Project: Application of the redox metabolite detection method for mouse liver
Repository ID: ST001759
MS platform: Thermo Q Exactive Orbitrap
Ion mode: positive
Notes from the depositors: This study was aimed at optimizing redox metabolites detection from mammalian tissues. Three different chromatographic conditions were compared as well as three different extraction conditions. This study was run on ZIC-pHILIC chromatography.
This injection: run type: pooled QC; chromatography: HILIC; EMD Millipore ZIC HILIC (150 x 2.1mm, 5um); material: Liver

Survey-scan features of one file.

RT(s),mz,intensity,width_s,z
1190,718.801,5.1e4,30,-
1190,128.959,5.0e4,36,-
1190,581.837,5.0e4,24,-
1190,378.879,4.8e4,44,-
1190,498.831,4.7e4,35,-
1190,623.828,4.7e4,23,-
1190,632.847,4.2e4,36,-
1190,561.828,4.1e4,33,-
1190,687.801,4.0e4,35,-
1190,716.828,3.9e4,29,-
1190,870.701,3.9e4,33,-
1190,848.718,3.1e4,26,-
1190,381.878,2.9e4,38,-
1190,749.800,2.8e4,26,-
1190,897.755,2.8e4,11,-
1190,700.766,2.4e4,26,-
1190,187.133,2.4e4,220,-
1191,654.829,9.6e4,32,-
1191,486.864,7.1e4,38,-
1191,605.792,6.8e4,30,-
1191,398.885,6.6e4,38,-
1191,128.949,5.7e4,36,-
1191,130.958,4.8e4,47,-
1191,637.779,3.7e4,33,-
1191,332.005,2.6e4,127,-
1191,526.830,2.6e4,35,-
1193,235.921,4.5e4,44,-
1194,104.107,4.3e4,26,-
1194,144.102,2.9e4,228,-
1194,559.799,2.7e4,8,-
1194,842.704,2.4e4,11,-
1196,484.844,5.8e4,41,-
1197,378.905,4.3e4,48,-
1199,630.784,3.5e4,11,-
1199,692.748,3.0e4,47,-
1199,98.096,2.8e4,35,-
1199,201.087,2.6e4,35,-
1200,502.813,9.2e4,11,-
1200,568.784,8.6e4,12,-
1200,608.776,4.1e4,12,-
1200,418.856,3.6e4,12,-
1200,668.734,3.1e4,6,-
1200,758.723,2.9e4,15,-
1200,524.820,2.5e4,9,-
1200,820.727,2.3e4,12,-
1202,462.820,1.2e5,14,-
1202,334.874,6.1e4,12,-
1202,674.747,4.8e4,11,-
1202,608.802,2.7e4,9,-
1202,218.042,2.4e4,23,-
1202,480.856,2.4e4,8,-
1202,292.882,2.3e4,9,-
1203,356.856,2.2e5,14,-
1203,396.848,2.0e5,12,-
1203,330.876,6.4e4,9,-
1203,139.018,5.5e4,84,-
1203,436.841,4.6e4,9,-
1203,440.838,4.0e4,8,-
1203,84.911,3.9e4,39,-
1205,184.920,2.3e5,14,-
1205,412.822,1.3e5,11,-
1205,478.794,8.0e4,9,-
1205,224.912,8.0e4,11,-
1205,584.758,5.4e4,9,-
1205,324.860,5.1e4,9,-
1205,268.902,4.9e4,11,-
1205,518.787,4.2e4,9,-
1205,284.867,3.7e4,12,-
1205,690.722,3.6e4,6,-
1205,390.831,3.6e4,11,-
1205,434.830,3.5e4,9,-
1205,252.890,3.1e4,12,-
1205,708.871,2.7e4,12,-
1205,219.983,2.5e4,14,-
1205,183.138,2.4e4,11,-
1205,126.091,2.4e4,50,-
1206,372.829,1.6e5,11,-
1206,494.768,6.9e4,9,-
1206,600.732,5.3e4,8,-
1206,350.848,5.2e4,11,-
1206,534.761,4.1e4,9,2
1206,430.823,3.4e4,9,-
1206,302.902,3.2e4,6,-
1206,222.917,3.0e4,14,-
1206,74.098,2.9e4,18,-
1206,173.117,2.3e4,35,-
1208,218.896,5.6e4,12,-
1208,196.938,4.1e4,17,-
1208,390.802,3.7e4,8,-
1208,308.856,3.2e4,11,-
1208,194.175,2.4e4,26,-
1209,388.804,1.3e5,11,-
1209,428.796,9.7e4,11,-
1209,510.742,5.5e4,11,-
1209,268.863,5.4e4,12,-
1209,156.946,4.9e4,20,-
1209,340.832,3.7e4,17,-
1209,406.805,3.1e4,9,-
1209,616.705,3.0e4,11,-
1209,240.886,2.6e4,9,-
